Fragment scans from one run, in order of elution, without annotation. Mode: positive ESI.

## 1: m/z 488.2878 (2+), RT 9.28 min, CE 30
73.0288 100
73.0651 4
80.0549 4
87.0441 43
89.0597 55
102.0675 4
103.0388 38
103.0752 6
117.0549 6
131.0703 6
133.0858 33
147.0652 8
175.0970 5
177.1123 10
191.0919 5
199.1257 5
205.1067 4
221.1385 7
221.6376 5
229.6521 4
243.6495 6
265.6621 5
456.7736 3
457.2692 6
465.7760 5
470.7688 17
471.2682 8
488.2871 19

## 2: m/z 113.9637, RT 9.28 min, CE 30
97.4221 100
97.4286 49

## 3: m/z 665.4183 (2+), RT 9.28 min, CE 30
102.0675 14
117.0909 6
124.0807 7
131.0701 8
133.0858 100
146.0938 4
155.0986 4
175.0963 5
177.1121 35
199.1246 4
207.6392 7
221.1386 14
229.6520 10
243.1516 7
251.6647 12
265.1648 4
273.6783 7
283.1748 5
648.3950 6
656.9061 34
657.4056 15
657.9113 5
665.4199 39
916.5667 3
960.5987 4
1004.6204 5
1048.6495 4
1092.6637 3

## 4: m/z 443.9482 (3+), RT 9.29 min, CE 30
102.0675 23
111.0729 4
117.0910 4
124.0806 14
131.0703 7
133.0858 100
134.0889 5
146.0936 5
155.0989 13
164.1042 6
175.0602 3
175.0959 4
177.1121 50
178.1153 3
199.1251 23
199.6267 4
207.6387 5
221.1383 28
221.6402 6
229.6519 7
243.1512 13
265.1651 8
283.1753 5
327.2025 4
353.2161 4
547.3349 4
591.3617 4

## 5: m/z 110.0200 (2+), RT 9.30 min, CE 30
50.3640 27
50.7531 30
67.7582 27
68.0634 76
68.0674 100
97.4276 50
112.1323 27
157.5499 26

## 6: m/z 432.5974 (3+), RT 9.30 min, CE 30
90.0628 5
102.0674 30
111.0729 4
117.0910 4
124.0807 18
131.0702 6
133.0858 100
134.0894 5
146.0936 9
153.5993 4
155.0989 15
155.6006 3
164.1045 8
168.1070 3
175.0962 5
177.1121 50
177.6144 4
178.1158 3
180.1018 3
199.1253 18
199.6268 3
221.1385 16
239.1487 3
243.1513 3
283.1750 6
327.2024 3

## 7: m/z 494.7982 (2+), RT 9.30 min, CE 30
73.0288 100
73.0653 4
74.0323 4
80.0547 11
87.0441 16
89.0597 84
90.0632 4
102.0674 11
117.0546 7
117.0910 4
124.0807 6
131.0700 3
133.0858 51
146.0940 4
155.0990 3
177.1121 20
199.1249 8
205.1068 5
207.6383 3
221.1384 13
221.6393 4
229.6517 4
243.1516 6

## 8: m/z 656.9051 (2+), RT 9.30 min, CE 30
102.0675 9
103.0388 5
113.0598 3
117.0909 8
124.0811 8
131.0703 9
133.0858 100
134.0891 4
155.0993 4
175.0968 5
177.1121 41
193.1332 4
199.1252 10
207.6390 7
221.1384 22
229.6519 12
243.1514 13
251.6652 8
265.1643 5
273.6778 6
280.0814 3
283.1750 5
327.2014 3
353.2166 3
456.2123 8
639.3024 9
656.9089 4
960.5888 3

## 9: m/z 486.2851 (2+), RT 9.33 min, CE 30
73.0288 80
80.0547 18
87.0441 19
89.0597 100
90.0631 4
97.4238 4
102.0674 17
117.0547 3
117.0909 3
124.0807 6
131.0703 5
133.0858 60
146.0939 4
155.0986 8
177.1120 33
177.6141 3
199.1252 13
221.1381 13
243.1508 5
283.1748 4

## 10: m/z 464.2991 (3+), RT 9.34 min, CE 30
97.4250 8
102.0675 18
103.0387 6
117.0909 4
124.0805 14
131.0701 6
133.0858 100
134.0891 5
146.0937 6
155.0991 16
164.1041 6
175.0961 5
177.1120 51
199.1250 28
207.6386 5
221.1384 33
221.6401 6
229.6519 9
243.1511 19
251.6649 8
265.1652 7
273.6779 4
283.1743 6
452.9498 11
453.2823 17
547.3315 5
591.3600 7
679.4125 4

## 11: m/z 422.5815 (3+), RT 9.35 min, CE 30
89.0597 100
90.0630 4
102.0675 25
103.0388 44
103.0752 5
109.0571 6
117.0909 3
124.0807 18
129.0546 6
131.0703 11
133.0858 96
134.0891 5
146.0938 10
147.0648 6
155.0991 13
164.1043 5
168.1064 5
175.0963 8
177.1121 40
191.0912 5
199.1250 16
206.1154 4
221.1383 16
239.1485 4
243.1515 4
283.1742 5

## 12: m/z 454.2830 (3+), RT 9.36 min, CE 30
102.0675 19
103.0389 62
109.0571 9
117.0910 7
124.0807 12
129.0543 10
131.0700 15
133.0858 100
134.0891 8
146.0934 8
147.0651 16
153.0834 8
155.0987 10
175.0966 9
177.1120 44
191.0908 6
199.1254 12
221.1386 21
229.6526 9
235.1172 6
243.1505 8
251.6645 8
265.1643 7
436.9290 19
437.2611 21
437.5969 7
442.6056 6
442.9333 9

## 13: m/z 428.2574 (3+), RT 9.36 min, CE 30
89.0597 100
90.0632 5
102.0675 22
103.0389 56
103.0752 8
109.0571 4
117.0911 4
124.0806 13
131.0702 13
133.0858 94
146.0937 6
147.0649 6
153.0835 4
155.0992 12
164.1043 5
168.1068 5
175.0962 6
177.1121 44
184.1017 4
191.0912 6
199.1254 15
206.1152 4
219.1224 4
221.1387 23
235.1172 5
243.1513 8
265.1643 4
283.1748 5

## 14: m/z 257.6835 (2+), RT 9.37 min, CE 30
55.0549 7
68.0034 10
69.0704 8
72.0812 100
73.0845 3
82.0655 3
84.0809 17
86.0966 20
97.4261 5
105.6018 14
106.1035 4
110.0964 6
118.0862 32
128.0706 20
128.6045 5
129.1385 28
130.0862 3
137.0233 18
147.0441 9
153.6308 4
171.1122 3
185.1471 7
187.1312 5
223.1802 7
238.1904 5
284.1971 7
397.2809 13
398.2831 3

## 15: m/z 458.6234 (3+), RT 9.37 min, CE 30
102.0675 21
103.0389 4
117.0909 7
124.0805 15
131.0700 5
133.0858 100
134.0890 5
146.0937 6
155.0989 14
164.1043 6
177.1121 52
178.1156 4
199.1252 23
199.6267 4
207.6393 4
221.1385 33
221.6402 4
229.6522 6
239.1483 4
243.1515 13
243.6538 4
251.6647 5
265.1644 9
273.6778 4
283.1743 6
287.1775 3
547.3331 4
591.3600 4

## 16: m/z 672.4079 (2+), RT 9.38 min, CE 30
102.0676 11
103.0389 96
109.0570 7
113.0599 6
117.0909 10
129.0543 10
131.0702 19
133.0858 100
147.0652 22
175.0963 10
177.1120 40
191.0913 14
199.1256 7
207.6391 8
221.1385 17
229.6518 12
235.1182 7
243.1515 8
251.6648 15
273.6773 9
295.6916 8
646.3799 7
654.8898 49
655.3922 24
655.8924 7
663.8965 20
664.3980 10
672.4091 88

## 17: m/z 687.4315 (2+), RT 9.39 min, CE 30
102.0675 14
113.0594 4
117.0909 7
124.0806 7
131.0702 8
133.0858 100
134.0892 4
155.0990 5
175.0965 4
177.1120 38
199.1255 6
207.6386 8
221.1384 18
229.6516 13
243.1517 7
251.6646 13
265.1645 4
273.6777 7
283.1747 5
295.6902 4
670.4048 6
678.9189 39
679.4209 23
679.9219 5
687.4319 48
960.5979 4
1004.6157 4
1048.6460 4

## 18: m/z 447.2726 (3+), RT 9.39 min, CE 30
102.0674 33
103.0387 3
111.0726 4
117.0913 4
124.0806 19
131.0703 6
133.0858 100
134.0891 6
146.0936 11
155.0990 21
155.6005 3
164.1045 8
168.1073 6
175.0970 4
177.1121 53
199.1252 20
199.6269 3
221.1385 19
239.1493 3
243.1514 4
265.1648 3
283.1753 7

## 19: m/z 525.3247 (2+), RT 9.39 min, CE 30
73.0288 100
73.0651 5
80.0547 12
87.0441 21
89.0597 94
97.4248 4
102.0675 14
117.0909 5
124.0807 7
133.0858 55
146.0939 6
177.1120 24
199.1252 6
205.1072 7
207.6387 4
221.1381 13
228.1463 4
229.6513 8
243.1512 5
243.6500 5
251.6646 6
273.6776 6
494.3006 8
502.8143 11
503.3141 8
516.8123 11
517.3127 5
525.3292 8

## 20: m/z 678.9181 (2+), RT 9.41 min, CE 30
102.0674 9
103.0389 3
113.0596 3
117.0909 8
124.0806 5
131.0701 9
133.0858 100
134.0892 5
146.0938 3
155.0990 4
175.0961 6
177.1120 40
199.1251 10
207.6385 6
221.1383 19
229.6518 11
239.1490 3
243.1512 9
251.6645 8
265.1645 6
273.6781 6
283.1752 5
353.2175 3
678.9210 4
960.5935 3
1004.6296 4
1048.6464 3

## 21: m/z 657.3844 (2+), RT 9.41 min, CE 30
102.0675 9
103.0389 100
103.0754 5
117.0907 8
129.0544 6
131.0702 17
133.0858 92
147.0652 19
175.0964 7
177.1121 29
191.0909 12
193.1333 11
199.1246 8
221.1382 15
229.6522 6
236.0913 10
251.6636 8
258.6547 6
273.6783 7
280.0815 8
280.6671 7
333.1446 5
412.2230 5
456.2127 22
639.3024 27
639.8674 18
648.8730 12
657.3868 39

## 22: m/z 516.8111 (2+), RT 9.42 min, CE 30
73.0288 100
73.0652 5
80.0547 8
87.0441 16
89.0597 93
102.0675 7
117.0546 7
117.0908 5
124.0808 5
131.0699 5
133.0858 55
155.0986 3
177.1120 25
199.1252 8
205.1071 8
207.6389 4
221.1385 13
229.6516 4
243.1509 7
243.6509 4
251.6663 4
283.1750 4

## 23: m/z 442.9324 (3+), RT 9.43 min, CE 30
97.4272 5
102.0675 23
103.0389 51
103.0752 5
109.0572 5
117.0908 4
124.0805 17
129.0543 8
131.0702 14
133.0858 100
134.0890 4
146.0938 9
147.0651 7
155.0991 13
164.1040 5
168.1067 5
175.0965 8
177.1121 51
191.0911 4
199.1254 15
206.1147 4
221.1384 25
228.1278 4
229.6516 4
235.1171 4
243.1511 9
265.1633 4
283.1743 4

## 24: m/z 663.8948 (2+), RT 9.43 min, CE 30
97.4257 5
102.0675 8
103.0389 80
103.0751 4
113.0595 3
117.0910 8
124.0799 5
131.0702 15
133.0858 100
134.0888 5
147.0651 7
155.0988 5
175.0962 6
177.1120 35
191.0915 6
199.1253 6
207.6385 6
221.1384 19
229.6517 8
235.1173 6
236.6411 4
243.1513 6
251.6649 8
258.6536 5
265.1639 4
273.6782 6
283.1768 5
974.5692 4

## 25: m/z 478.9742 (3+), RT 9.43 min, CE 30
102.0674 19
117.0909 4
124.0806 12
131.0702 8
133.0858 100
134.0886 5
146.0940 5
155.0991 9
177.1121 49
199.1250 19
207.6388 7
221.1385 31
221.6399 4
229.6516 11
243.1511 13
251.6643 10
265.1637 8
270.8394 5
273.6780 7
283.1749 6
467.6248 13
467.9587 10
468.2921 5
473.2977 4
473.6310 5
591.3620 6
635.3844 4
740.4626 4

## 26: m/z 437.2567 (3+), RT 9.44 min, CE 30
102.0674 30
103.0388 46
103.0752 5
109.0571 6
111.0727 4
117.0910 8
124.0807 19
129.0547 8
131.0701 14
133.0858 100
134.0892 7
146.0937 10
147.0652 5
153.0833 4
155.0989 16
164.1043 5
168.1065 6
175.0964 8
177.1120 50
191.0909 4
199.1251 17
221.1382 16
221.6396 4
235.1174 4
239.1487 4
243.1513 4
265.1639 4
283.1750 6

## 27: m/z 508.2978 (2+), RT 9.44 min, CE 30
73.0288 82
73.0652 4
80.0547 18
87.0441 22
89.0597 100
90.0630 3
102.0674 17
117.0547 5
117.0908 3
124.0805 8
131.0700 4
133.0858 64
134.0892 4
155.0991 10
164.1043 3
177.1121 33
199.1254 16
199.6266 3
221.1383 18
221.6405 4
243.1509 5
283.1753 4

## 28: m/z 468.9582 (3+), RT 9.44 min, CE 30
102.0675 20
103.0389 51
109.0571 9
124.0809 9
129.0546 11
131.0702 17
133.0858 100
146.0936 7
147.0651 14
153.0832 6
155.0988 10
175.0963 10
177.1121 45
191.0914 8
199.1255 14
221.1385 24
229.6517 7
243.1519 11
251.6645 7
265.1634 7
343.1650 14
344.1693 48
345.1432 10
345.1732 8
451.6054 27
451.9393 15
457.2823 7
457.6105 8

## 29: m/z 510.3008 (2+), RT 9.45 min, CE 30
73.0288 100
73.0652 4
80.0546 7
87.0441 33
89.0597 79
102.0676 4
103.0389 37
103.0754 4
117.0546 14
120.0656 4
131.0700 10
133.0858 47
147.0655 5
175.0603 5
175.0966 3
177.1122 15
205.1076 4
221.1383 4
243.6498 4
337.2522 4
456.3109 5
479.2778 6
479.7780 4
487.7912 9
488.2926 5
492.7817 4
501.7855 6
510.2991 14

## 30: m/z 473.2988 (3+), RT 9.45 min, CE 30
102.0674 21
103.0390 4
117.0909 6
124.0807 10
131.0701 7
133.0858 100
134.0897 6
146.0933 6
155.0990 12
164.1040 5
175.0970 5
177.1121 48
199.1250 20
199.6270 5
207.6391 4
221.1386 35
221.6400 3
229.6518 11
239.1491 3
243.1512 15
251.6641 4
265.1650 7
273.6772 6
283.1747 6
327.2013 3
591.3571 4
635.3837 3
679.4132 4

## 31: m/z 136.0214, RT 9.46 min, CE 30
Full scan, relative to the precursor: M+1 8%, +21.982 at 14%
61.6097 14
71.7221 18
75.5348 15
97.4270 66
104.8852 16
109.6084 15
136.0213 100

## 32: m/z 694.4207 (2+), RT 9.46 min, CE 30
102.0674 9
103.0389 79
109.0573 8
113.0596 5
117.0909 7
124.0807 7
129.0549 6
131.0702 18
133.0858 95
147.0650 19
155.0991 5
175.0965 9
177.1121 35
191.0915 11
199.1257 7
207.6386 8
221.1387 14
229.6518 12
235.1176 5
243.1517 6
251.6648 12
258.6544 5
273.6775 10
676.9036 34
677.4045 21
685.9088 19
686.4081 8
694.4223 100

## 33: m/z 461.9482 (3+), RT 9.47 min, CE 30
97.4252 3
102.0675 29
111.0730 3
117.0910 4
124.0806 20
131.0700 7
133.0858 100
134.0890 4
146.0937 11
153.5995 3
155.0989 21
155.6007 3
164.1044 8
168.1063 4
175.0964 4
177.1121 52
177.6134 3
199.1251 19
199.6271 5
221.1384 20
239.1488 3
243.1516 4
265.1642 3
283.1751 7
327.2028 3

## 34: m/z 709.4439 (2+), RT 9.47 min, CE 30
102.0676 11
117.0909 7
124.0806 9
131.0702 7
133.0858 100
146.0935 4
155.0992 4
175.0967 5
177.1121 38
199.1252 7
207.6376 5
221.1381 15
229.6518 12
243.1514 6
251.6645 10
265.1639 5
273.6774 9
283.1756 5
295.6910 5
592.3199 7
692.4179 5
692.9209 4
700.9309 41
701.4335 20
701.9338 6
709.4459 66
1048.6437 5
1092.6737 6

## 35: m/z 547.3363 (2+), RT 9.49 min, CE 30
80.0548 13
87.0442 23
89.0598 100
90.0629 3
102.0675 15
117.0546 4
117.0912 5
124.0807 11
131.0701 4
133.0859 68
146.0938 6
177.1122 24
199.1252 5
205.1068 5
207.6382 5
221.1384 13
229.6523 8
243.1515 5
251.6649 6
265.1646 4
265.6624 3
273.6779 6
516.3116 4
524.8269 10
525.3275 4
538.8275 10
547.3392 13

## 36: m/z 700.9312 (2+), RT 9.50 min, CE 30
102.0675 11
113.0596 4
117.0909 8
124.0806 7
131.0703 8
133.0859 100
134.0892 3
155.0991 5
175.0964 6
177.1121 39
199.1253 10
207.6387 6
221.1385 23
229.6520 11
243.1518 10
251.6646 9
265.1646 6
273.6780 5
283.1750 5
327.2021 3
353.2160 4
700.9327 5
1004.6182 3
1048.6409 3
1092.6732 5
1136.7031 3
1180.7213 4

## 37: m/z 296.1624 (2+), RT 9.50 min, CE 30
59.0498 5
87.0441 7
96.0809 6
110.0600 17
124.0757 100
125.0837 65
126.0923 6
136.0759 3
164.0707 12
283.1435 3
285.1609 7
296.1623 9
343.1653 62
344.1719 37
345.1764 6
468.2471 4

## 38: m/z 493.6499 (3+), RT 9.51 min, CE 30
102.0675 22
103.0389 5
117.0908 6
124.0807 15
131.0702 8
133.0858 100
134.0891 5
146.0935 6
155.0990 11
164.1043 5
175.0960 5
177.1121 54
199.1251 18
207.6382 6
221.1386 35
221.6394 5
229.6515 9
243.1513 15
251.6644 9
265.1656 8
273.6781 6
482.2991 17
482.6317 12
482.9670 5
487.9772 7
591.3605 5
612.8757 6
679.4089 5

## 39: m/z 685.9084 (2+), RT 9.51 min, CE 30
97.4238 8
102.0673 7
103.0389 74
103.0750 4
113.0598 4
117.0908 9
124.0808 6
129.0546 4
131.0702 14
133.0858 100
147.0655 7
155.0983 4
175.0961 8
177.1121 38
191.0912 6
199.1258 8
207.6385 9
221.1386 18
229.6518 11
235.1181 7
243.1507 7
251.6644 7
258.6544 5
273.6771 6
425.0796 6
640.2384 7
658.2429 4
1018.5857 4

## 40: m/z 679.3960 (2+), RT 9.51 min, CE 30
97.4247 8
102.0674 7
103.0389 100
104.0422 4
117.0908 8
129.0545 5
131.0702 15
133.0858 91
147.0652 14
175.0962 8
177.1122 34
191.0910 9
199.1252 4
221.1386 18
229.6515 5
235.1174 6
236.6422 4
243.1521 5
251.6647 7
258.6542 7
273.6779 5
280.6678 7
644.2317 7
661.8818 13
662.3775 6
670.8820 17
671.3866 10
679.3991 68

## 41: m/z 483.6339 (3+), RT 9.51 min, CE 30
102.0675 20
103.0389 55
109.0570 9
124.0808 9
129.0550 9
131.0703 15
133.0858 100
134.0890 8
146.0935 6
147.0650 14
153.0832 7
155.0993 6
175.0972 11
177.1119 41
191.0912 8
199.1257 13
221.1381 21
229.6524 9
243.1521 8
251.6650 6
258.6532 6
265.1647 8
454.7865 8
455.2889 8
466.2795 16
466.6133 16
471.9547 9
472.2882 13

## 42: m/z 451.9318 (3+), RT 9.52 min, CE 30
102.0675 28
103.0389 43
103.0752 4
109.0571 6
111.0728 4
117.0909 4
124.0807 16
129.0544 10
131.0702 17
133.0858 100
134.0892 7
146.0939 9
147.0653 5
153.0833 4
155.0991 10
164.1045 5
168.1070 5
175.0966 8
177.1121 44
177.6138 4
178.1150 3
191.0916 3
199.1255 16
206.1144 4
221.1384 24
239.1487 4
243.1518 5
283.1744 5

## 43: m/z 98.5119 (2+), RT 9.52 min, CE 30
55.0549 13
57.9354 22
67.8604 44
70.0657 9
72.9376 19
72.9415 6
79.0545 26
81.0702 100
87.0044 29
88.0040 7
102.6526 6
113.9636 20
131.9742 16

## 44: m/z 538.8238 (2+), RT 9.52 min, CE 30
80.0546 7
86.0601 4
87.0442 22
89.0598 100
90.0631 3
97.4237 4
98.0600 3
102.0677 9
117.0547 7
117.0910 3
124.0806 3
131.0704 5
133.0859 59
161.0806 4
177.1122 27
199.1251 9
199.6265 3
205.1077 9
207.6391 5
221.1385 14
221.6399 3
229.6528 5
243.1520 5
243.6504 4
283.1751 3
510.3221 14
510.8231 4
524.8238 3

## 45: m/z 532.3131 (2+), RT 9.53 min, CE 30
80.0547 10
87.0442 49
89.0598 100
97.4264 11
103.0389 58
103.0754 8
117.0547 19
117.0910 6
126.0220 7
129.0549 6
131.0704 14
133.0858 64
147.0652 11
175.0970 6
177.1119 18
191.0916 8
205.1073 15
243.6500 7
251.6646 7
336.2426 8
478.2604 9
501.2947 9
509.8032 12
510.3036 7
514.7933 9
515.2917 15
524.3038 7
532.3159 27

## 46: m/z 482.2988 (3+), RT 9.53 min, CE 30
102.0675 19
102.5694 3
103.0390 5
117.0910 4
124.0808 14
131.0702 10
133.0859 100
134.0890 4
146.0938 6
155.0990 18
164.1054 6
175.0966 4
177.1122 50
199.1252 22
199.6262 7
221.1385 27
221.6402 4
229.6520 6
243.1516 12
243.6537 5
265.1648 7
283.1758 6
317.7006 3
327.2026 5
335.2362 3
445.2835 5
454.2867 26
454.7883 14

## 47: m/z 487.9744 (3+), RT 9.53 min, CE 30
102.0675 19
117.0908 4
124.0807 11
131.0700 7
133.0858 100
134.0893 5
146.0938 5
155.0987 10
164.1043 5
175.0965 3
177.1120 48
199.1253 16
207.6380 6
221.1386 31
221.6398 6
229.6516 7
243.1517 14
251.6650 6
265.1650 6
273.6769 5
283.1757 6
309.1910 3
479.7754 3
635.3875 4
679.4084 3
709.4423 4
740.4576 3

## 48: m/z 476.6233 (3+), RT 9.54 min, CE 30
102.0676 26
102.5692 4
103.0391 4
111.0730 3
117.0910 4
124.0807 17
131.0704 6
133.0859 100
133.5876 4
134.0892 5
146.0939 13
155.0991 22
155.6008 4
164.1043 8
168.1069 5
175.0963 5
177.1121 57
177.6138 4
199.1253 22
199.6271 3
221.1386 24
239.1486 4
243.1507 4
283.1749 6
327.2008 3

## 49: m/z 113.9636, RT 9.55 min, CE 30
67.8687 34
67.8726 100
97.4237 65
99.2158 15

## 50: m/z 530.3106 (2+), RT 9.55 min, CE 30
80.0547 17
87.0442 21
89.0598 100
90.0631 4
97.4270 3
102.0676 16
117.0552 5
117.0913 5
124.0807 8
131.0703 6
133.0859 66
146.0939 4
155.0992 9
164.1046 4
168.1071 3
177.1122 38
199.1254 19
221.1388 19
243.1521 5

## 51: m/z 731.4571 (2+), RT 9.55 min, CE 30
102.0675 13
117.0911 7
124.0804 6
131.0702 7
133.0859 100
146.0936 4
155.0992 6
175.0965 4
177.1121 38
199.1248 4
221.1387 16
229.6520 13
243.1514 8
251.6646 13
265.1648 4
273.6783 9
283.1764 6
295.6908 4
714.4313 5
722.9454 41
723.4464 22
723.9443 4
731.4587 64
1004.6142 4
1048.6410 4
1092.6743 4
1136.6975 4
1224.7406 4

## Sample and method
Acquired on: Thermo Scientific Q Exactive Plus
